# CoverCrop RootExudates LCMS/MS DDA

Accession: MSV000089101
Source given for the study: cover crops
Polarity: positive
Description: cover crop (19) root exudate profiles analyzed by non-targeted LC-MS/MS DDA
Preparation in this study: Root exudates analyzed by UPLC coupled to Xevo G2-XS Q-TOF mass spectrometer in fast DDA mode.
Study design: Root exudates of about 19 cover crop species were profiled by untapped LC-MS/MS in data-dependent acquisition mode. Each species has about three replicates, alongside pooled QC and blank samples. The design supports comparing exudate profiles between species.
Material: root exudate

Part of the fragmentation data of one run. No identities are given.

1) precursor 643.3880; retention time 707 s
strong (>30%): 643.3901
medium (5-30%): 89.0572 133.0820 135.0493 155.0847 175.1041 218.0477 415.2670 438.2223 468.9504 558.5270 605.3853 625.3533
weak (<5%): 543.4943 579.4362 599.1801

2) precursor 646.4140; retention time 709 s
strong (>30%): 156.1763 161.0829 185.1160 187.1229 317.1343 358.1072 375.2690 427.1472 440.3593 477.3393 483.3636 518.2245 528.3970 530.8478 541.2955 601.4868 607.3621 615.3994

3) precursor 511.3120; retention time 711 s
strong (>30%): 133.0840 175.1244 466.3164 511.3105
medium (5-30%): 89.0563 181.1216 232.9064 250.1947 366.1379 381.1283 465.3128 466.4168 471.3627 493.3318 495.4364

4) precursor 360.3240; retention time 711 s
strong (>30%): 107.0850 134.0150 175.0619 191.0968 217.1072 319.2297
medium (5-30%): 113.0561 121.0506 146.9745 161.0401 162.0438 187.0082 191.1070 215.1105 273.0778 293.1966 320.1407 320.2359

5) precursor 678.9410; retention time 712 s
strong (>30%): 233.1700 248.9810 303.0998 479.0825 518.3641 538.4928 542.3292 639.4421 655.7467 656.4288

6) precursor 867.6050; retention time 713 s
strong (>30%): 867.5991
medium (5-30%): 146.0136 422.2685 430.7854 550.7436 581.2877 613.5643 626.3887 697.4519 738.0898 809.1799 810.5458 833.0583 849.7072
weak (<5%): 489.2923 601.9985 724.8135 810.5013

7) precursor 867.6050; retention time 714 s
strong (>30%): 867.6070
weak (<5%): 454.8408 525.1334 665.3585 688.3694 700.3501 704.7646 765.2688 821.4323 827.4949 854.5237

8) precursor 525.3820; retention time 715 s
strong (>30%): 133.0890 271.9752 326.2082 327.2054 508.4385
medium (5-30%): 80.9498 88.8931 173.0505 209.0798 212.9817 220.0043 265.1495 282.8450 374.8937 395.9948 404.3532 462.3140 467.3224

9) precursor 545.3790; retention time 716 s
strong (>30%): 202.1708 251.1525 259.9554 314.8910 321.1696 332.8167 351.1669 363.3039 377.2182 461.7897 463.1863 487.3422 505.0244 505.3179 518.3187 529.1205

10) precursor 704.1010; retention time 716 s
strong (>30%): 704.1106
medium (5-30%): 89.0633 149.0203 201.7860 225.8890 249.0794 254.2184 292.3028 319.2211 355.1084 407.1754 408.2882 429.1372 477.8023 529.0967 595.0721 647.4279 686.4734

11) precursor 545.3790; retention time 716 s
strong (>30%): 123.9414 140.0662 158.9654 159.1374 207.0484 211.0373 217.0590 219.0670 223.8772 321.9507 347.2695 411.2487 420.4026 420.9379 431.7542 464.2050 468.3390 511.3885

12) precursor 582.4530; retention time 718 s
strong (>30%): 130.0466 131.0724 133.0820 151.0941 238.1277 245.1217 260.9916 285.0003 325.8351 367.1830 395.2375 477.2182 484.3777 524.3023 542.0562 546.3801

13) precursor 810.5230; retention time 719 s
strong (>30%): 810.5291
medium (5-30%): 287.2192 433.3718 446.0721 604.8237 641.3395 685.1244 698.4318 716.1145 727.1064
weak (<5%): 739.4721

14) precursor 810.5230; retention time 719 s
strong (>30%): 810.5333
medium (5-30%): 472.4340 626.2731 718.4509 758.3427
weak (<5%): 234.9457 243.0490 385.1492 385.2724 409.2120 522.8332 643.5573 651.1106 728.8773 765.9343

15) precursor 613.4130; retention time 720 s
strong (>30%): 145.0677 283.1790 353.2131 415.2626 524.2580
medium (5-30%): 145.0982 173.1416 176.1415 233.1366 239.1806 284.9859 318.8943 383.1415 414.0321 457.7773 476.1693 489.1196 489.9276

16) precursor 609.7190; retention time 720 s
strong (>30%): 186.1288 281.0501 319.1823 333.1803 418.9680 477.2154 592.4205 592.4367
medium (5-30%): 87.0802 194.0655 196.1259 234.1806 255.2374 260.1313 283.2596 305.0838 352.1515 421.1409

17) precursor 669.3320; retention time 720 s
strong (>30%): 327.1412 365.1930 366.1985 507.8179 553.3073 586.3425 603.9244 626.9908
medium (5-30%): 197.1209 254.8195 309.1399 363.1548 496.3596 557.0377 612.4137 620.3957 647.7233

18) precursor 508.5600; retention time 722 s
strong (>30%): 224.9367 237.0602 274.9467 278.9575 385.1852 451.1121 453.2762 467.1906 467.3691 468.3292 468.3494 490.2872 508.5526

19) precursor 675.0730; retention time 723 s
strong (>30%): 231.1566 291.9283 358.7260 387.2383 447.3089 579.3722 635.2446
medium (5-30%): 205.0406 301.1790 330.1996 389.2496 418.2564 555.0471 616.3400 618.3733 647.5983

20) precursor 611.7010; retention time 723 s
strong (>30%): 177.1095 235.9566 246.0160 299.1424 330.2088 341.2244 355.0891 382.0856 412.2555 435.2235 450.1366 509.7873 523.1659 549.6179 554.5071 576.4231 583.3741 594.2490

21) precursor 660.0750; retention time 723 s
strong (>30%): 134.0912 252.9781 321.1703 382.2906 421.8230 459.9341 532.3313 537.4412 538.7283 560.9799 577.2155 578.2172 611.3611 619.2377 648.2327

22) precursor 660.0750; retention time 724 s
strong (>30%): 487.3491 660.0844
medium (5-30%): 147.1013 159.0772 213.1135 261.2321 285.1298 300.0603 313.2660 354.3995 374.8661 448.2152 487.2986 516.0809 616.3314 647.2689

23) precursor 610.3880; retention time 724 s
strong (>30%): 142.9450 217.1162 244.1628 284.2881 354.3410 449.2606 537.2985 588.0142
medium (5-30%): 145.0859 195.0786 202.0240 368.8690 410.7563 418.3046 599.8813

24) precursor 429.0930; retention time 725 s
strong (>30%): 73.0490 98.9212 107.9708 147.0787 164.9311 171.1206 182.1194 211.1566 228.1484 231.1354 278.7439 285.9003 307.1947 383.1467 389.2678
medium (5-30%): 141.0724 150.0616 275.1514

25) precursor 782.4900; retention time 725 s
strong (>30%): 782.4955
medium (5-30%): 227.1227 335.2421 448.2105 497.9994 528.0589 556.8923 573.3384 624.1366 766.9054
weak (<5%): 115.0741 213.0450 455.8188 592.3774 696.3558 752.9487

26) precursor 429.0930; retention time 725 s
strong (>30%): 147.0780 199.8378 245.0812 251.0458 305.1882 320.3078 413.2529
medium (5-30%): 261.2485 274.1446 275.1570 369.1428 373.2700

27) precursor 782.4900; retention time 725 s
strong (>30%): 277.1862 766.6896 782.4987
medium (5-30%): 55.0582 184.0680 329.2951 393.3575 418.9373 425.2205 447.0838 545.4732 561.1246 597.0411 646.0704 686.3578 701.9630 743.2287 765.6667

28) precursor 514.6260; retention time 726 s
strong (>30%): 77.0381 85.1014 109.1001 215.9379 216.8439 224.8875 256.0695 259.1401 265.1530 298.1881 300.1902 331.1830 337.8346 340.0208 407.9336 412.2671 429.9386 432.2313

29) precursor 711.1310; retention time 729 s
strong (>30%): 147.1027 157.1049 161.0738 250.1369 280.0853 303.0482 303.1616 327.8393 429.3007 483.3652 552.7898 552.9549 575.1381 628.4044 628.9446 680.6396

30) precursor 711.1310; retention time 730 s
strong (>30%): 277.0960 370.9737 371.2239 544.2997 640.9302 694.4465 695.4158

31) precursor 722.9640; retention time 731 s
strong (>30%): 173.1511 191.1398 198.1426 213.1595 284.2079 317.0974 397.7603 405.1882 427.4055 587.7778 603.5365 616.3522 655.4700 670.8478 681.4774 682.9701 700.2988 717.8193

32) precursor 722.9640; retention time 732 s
strong (>30%): 140.0717 203.1059 262.1167 265.1829 284.2138 391.2172 463.8269 540.3578 618.3928 621.1738 637.8247 673.4504 694.1235 706.3004

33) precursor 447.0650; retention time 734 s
strong (>30%): 207.0358 223.0626 341.0151
medium (5-30%): 147.0666 187.0820 208.0370 224.0570 324.9815 341.0381 342.0128 342.0259 429.1055
weak (<5%): 143.0134 209.9181 210.0066 225.0745 303.2483 370.1828

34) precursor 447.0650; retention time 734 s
strong (>30%): 207.0331 208.0365 223.0687 341.0165
medium (5-30%): 147.0698 224.0677 324.9935 341.0341 342.0179 342.0277 407.2396
weak (<5%): 131.0951 224.0610 225.0568 287.1250 325.9867 367.2517 406.3254

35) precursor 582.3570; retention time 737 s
strong (>30%): 286.1397 346.8008 389.2497 403.7010 409.9827 554.3267 555.3876 577.3331
medium (5-30%): 108.0781 158.9645 278.9923 301.0699 303.1271 364.1154 370.3873 376.2510 421.3011 485.1425

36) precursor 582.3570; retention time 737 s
strong (>30%): 96.9250 98.9208 147.0681 155.0889 170.9710 214.1323 243.9420 275.2079 276.0919 311.1432 323.1454 423.3329 481.2845 506.7362 523.1296 554.3341 555.3674 564.4014

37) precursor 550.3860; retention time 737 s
strong (>30%): 165.0867 189.0450 195.0658 205.0885 227.0199 281.1497 308.9672 334.2814 374.2312 505.1762 522.3856 526.3507

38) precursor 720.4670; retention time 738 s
strong (>30%): 105.0922 144.9881 171.1073 184.0736 239.8639 265.1363 278.9774 393.4234 405.2011 456.2281 479.5707 521.3322 568.3883 579.4641 622.4807 623.4725 657.7349 720.4569

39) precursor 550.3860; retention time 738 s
strong (>30%): 197.1048 336.0793 347.0146 381.2862 397.2038 426.1554 451.9632 453.4314 469.2757 504.3246 541.2009
medium (5-30%): 379.2800 528.6800 532.2975 533.4359

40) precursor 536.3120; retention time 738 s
strong (>30%): 136.9598 189.0112 217.0815 244.2331 256.2590 262.1167 279.1443 314.2777 353.1706 371.2917 395.2392 408.1758 413.8242 487.3408 497.2821 499.2999 511.8135 536.3064

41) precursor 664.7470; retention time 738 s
strong (>30%): 664.7545
medium (5-30%): 81.0716 133.0810 168.0656 264.1611 276.1692 336.0682 355.1453 400.2316 465.2536 523.4368 564.4026 566.4457 605.3710 645.7535 647.6355 653.8945 655.1764

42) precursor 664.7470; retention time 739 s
strong (>30%): 664.7437
medium (5-30%): 108.0895 117.0561 242.0443 309.2707 321.1103 331.8053 354.9990 397.1914 415.2817 497.1502 536.2747 556.0250 573.6752 602.4431 631.1844 653.0776

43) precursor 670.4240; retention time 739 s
strong (>30%): 140.0694 161.1211 230.1287 230.8415 233.1714 313.2999 322.9724 385.2077 385.7755 395.2342 400.8950 457.2784 505.3126 525.3902 543.3629 550.4060 552.4234 610.4805

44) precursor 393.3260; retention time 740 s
strong (>30%): 109.1018 121.1044 135.1249 187.1444 189.1588 215.1790 215.1884 229.1939 230.1961 270.2361 271.2506
medium (5-30%): 186.1332 195.1246 227.1756 257.2317 271.2419 283.2416 350.3034

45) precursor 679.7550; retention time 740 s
strong (>30%): 264.0128 311.6632 333.9759 397.2212 471.0899 476.2003 480.3946 553.0513 565.3487 574.2928 595.3938 635.3757 637.4657 645.2772

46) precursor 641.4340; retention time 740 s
strong (>30%): 641.4358
medium (5-30%): 230.1586 281.1006 291.1844 313.2738 399.1092 401.2669 426.2529 493.1557 499.5847 514.3123 530.3298 553.0081 560.9014 607.3677 612.4202 621.7050 632.9078

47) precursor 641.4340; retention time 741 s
strong (>30%): 162.0179 283.2594 303.0221 303.1903 338.2283 346.2068 369.2340 417.2315 458.2831 471.1720 502.2310 509.3468 529.3318 549.2048 573.2052 629.5156

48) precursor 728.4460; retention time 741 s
strong (>30%): 104.1046 242.9865 245.1118 331.1431 448.3368 454.8672 541.2759 543.3492 560.2551 607.1193 607.3445 617.3200 620.9865 643.3917 661.4975 675.5198 683.4448 700.9301

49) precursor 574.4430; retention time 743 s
strong (>30%): 556.4551
medium (5-30%): 136.0807 137.0561 142.0862 154.0837 172.1016 199.1982 218.0961 384.3843 439.1600 538.3216 538.4453 539.4432 557.4622 574.4387
weak (<5%): 154.0784 321.2382 502.4262

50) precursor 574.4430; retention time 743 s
strong (>30%): 556.4601
medium (5-30%): 118.9776 136.0769 154.0808 154.0924 155.0681 160.1182 172.0967 172.1039 190.1054 217.0415 520.4370 538.4279 538.4512 539.4515 557.4590
weak (<5%): 142.0836 421.3287

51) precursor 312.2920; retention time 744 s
strong (>30%): 89.0662 91.0518 98.9839 119.0927 121.0692 123.1174 126.9885 155.0466 155.0831 162.1329 162.9829 200.1927 243.1790 253.1323 256.2647 257.2581 262.0489 283.1093

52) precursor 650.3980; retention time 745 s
strong (>30%): 64.9854 174.1423 610.2074
medium (5-30%): 140.0690 176.0022 239.8436 246.0896 262.1283 269.2132 321.0752 343.1860 359.1610 450.2859 485.3210 568.9957 570.7333 609.3279 636.9058

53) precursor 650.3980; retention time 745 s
strong (>30%): 159.1297 206.0880 261.1056 345.2412 386.1002 491.2284 538.2692 583.0380 583.3979 604.4203 615.3333 621.5771 648.6284

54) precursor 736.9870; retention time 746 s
strong (>30%): 736.9902
medium (5-30%): 697.3979
weak (<5%): 191.1061 227.1208 296.1223 325.9916 373.8527 465.0500 509.1582 509.4608 538.3417 665.4521 675.0795 693.4693 704.3651

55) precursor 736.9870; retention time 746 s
strong (>30%): 736.9913
medium (5-30%): 240.8783 430.4990 697.3732 697.4020 709.4007
weak (<5%): 184.0744 296.1833 317.1486 382.1969 391.7587 429.3302 456.2002 535.0275 572.5239 577.1050 693.4329 701.4078

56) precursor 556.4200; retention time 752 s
strong (>30%): 89.0570 89.0614 101.0564 133.0869 231.1044 241.1582 266.9836 357.0950 371.1855 411.2545 426.7950 446.4787 451.1455 461.2847 496.4496 515.3191 520.4046 556.4263

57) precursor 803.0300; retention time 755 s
strong (>30%): 803.0396
medium (5-30%): 216.9219 233.1837 291.1567 397.1944 419.2223 470.0074 544.3575 600.9136 627.2932 699.2278 745.4589 761.2295 773.9764 787.1472 787.8676

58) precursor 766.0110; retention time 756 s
strong (>30%): 766.0176
medium (5-30%): 285.1452 303.2520 317.2189 350.1682 382.0079 403.3261 477.7798 495.3092 519.4252 538.7784 598.3285 598.3508 641.9489 678.3225 693.4015 725.0317 736.9890

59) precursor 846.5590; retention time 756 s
strong (>30%): 846.5687
medium (5-30%): 558.0531 693.3997 765.1389 791.5948
weak (<5%): 185.0833 197.0851 203.0592 307.1612 463.2091 556.6625 609.7884 616.8185 677.3929 697.2604 730.4418 801.3826

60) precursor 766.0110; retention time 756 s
strong (>30%): 766.0135
medium (5-30%): 351.8513 400.2830 422.9672 471.2997 623.2045 628.2034 630.9537 695.3607 726.0309 728.4886 756.1963 757.9006

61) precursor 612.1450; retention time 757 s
strong (>30%): 89.0643 133.0865 148.0857 240.0364 260.9969 283.0460 299.1119 305.9086 355.0784 355.2867 356.0716 373.0977 408.9599 413.2354 431.0886 469.1330 571.3947 574.5482

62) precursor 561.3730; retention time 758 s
strong (>30%): 561.3687
medium (5-30%): 126.9754 140.9607 163.1501 221.1254 239.1607 264.9199 275.1123 289.0729 296.2931 341.2006 436.3420 439.7989 444.1006 516.4343 519.2769 520.2773 534.8585

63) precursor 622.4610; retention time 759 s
strong (>30%): 59.0511 131.0842 155.0294 203.0650 205.1042 211.0187 223.9333 237.0722 291.1982 317.0515 321.1616 564.4476 577.3781 583.2274 591.5891

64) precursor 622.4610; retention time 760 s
strong (>30%): 221.9901 231.1690 256.1336 261.1620 264.1385 274.9558 307.2131 366.3116 396.2420 455.2126 455.9814 488.0728 549.3260 561.4521 564.4313 565.4204 587.4420 604.5214

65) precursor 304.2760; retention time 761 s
strong (>30%): 80.0653 81.0684 82.0774 94.0749 107.0932 121.0980 125.0957 149.1224 206.0962 206.1982 208.1128 221.1276 223.1949 234.1302 235.1371 243.0907 246.2233 277.0907

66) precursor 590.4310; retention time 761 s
strong (>30%): 117.1043 164.1099 222.1619 301.1814 309.1601 312.0154 315.1198 320.2066 402.9833 408.2901 414.3261 439.3525 500.3203 523.4152 528.4020 590.4347
medium (5-30%): 419.3185 433.2866

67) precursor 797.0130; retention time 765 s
strong (>30%): 797.0118
medium (5-30%): 117.0870 336.7469 413.2656 447.2140 470.1274 561.3363 637.3871 673.3638 767.5046 769.5093

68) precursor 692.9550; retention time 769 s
strong (>30%): 692.9653
medium (5-30%): 291.2226 619.4349 665.4603
weak (<5%): 264.2418 297.3052 311.3081 492.9930 493.3146 495.8272 562.3574 603.2855 643.3827 647.1437 664.9418

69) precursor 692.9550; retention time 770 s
strong (>30%): 175.1545 521.3286 575.3634 646.4056 664.4638
medium (5-30%): 131.0639 250.0319 265.1013 299.2143 454.4234 594.5166 595.4823 596.4505 619.4144 620.4196

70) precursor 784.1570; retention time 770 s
strong (>30%): 784.1667
medium (5-30%): 153.0595 175.1404 201.1375 209.1558 249.1739 255.1623 296.9008 329.1873 347.2008 439.2314 546.3888 591.7895 600.5059 652.9833 749.4208 750.4443

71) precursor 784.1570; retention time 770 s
strong (>30%): 784.1685
medium (5-30%): 214.1296 284.9906 287.0535 301.9381 388.2270 390.3083 431.2225 568.3867 589.3917 600.7133 631.1684 640.4066 641.1080 766.5645
weak (<5%): 483.3727

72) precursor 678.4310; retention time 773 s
strong (>30%): 231.0694 678.4352
medium (5-30%): 103.0745 175.1404 259.1341 419.2473 576.2573 582.3555 596.9407 597.4140 637.4408 660.6594

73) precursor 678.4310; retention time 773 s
strong (>30%): 117.0937 233.1852 358.0683 380.2661 417.0571 483.3353 591.4274 621.4246 631.4918 646.0859
medium (5-30%): 117.0885 133.0939 263.1744 359.0306 413.2516 443.0669 491.9843 644.5129

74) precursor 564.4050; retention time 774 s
strong (>30%): 441.3076 441.8067 442.3071 546.4205
medium (5-30%): 139.1162 228.9848 289.1469 299.0977 307.0887 312.1811 323.3079 337.2280 348.9409 370.3533 417.0404 456.4318 498.3795 521.3560
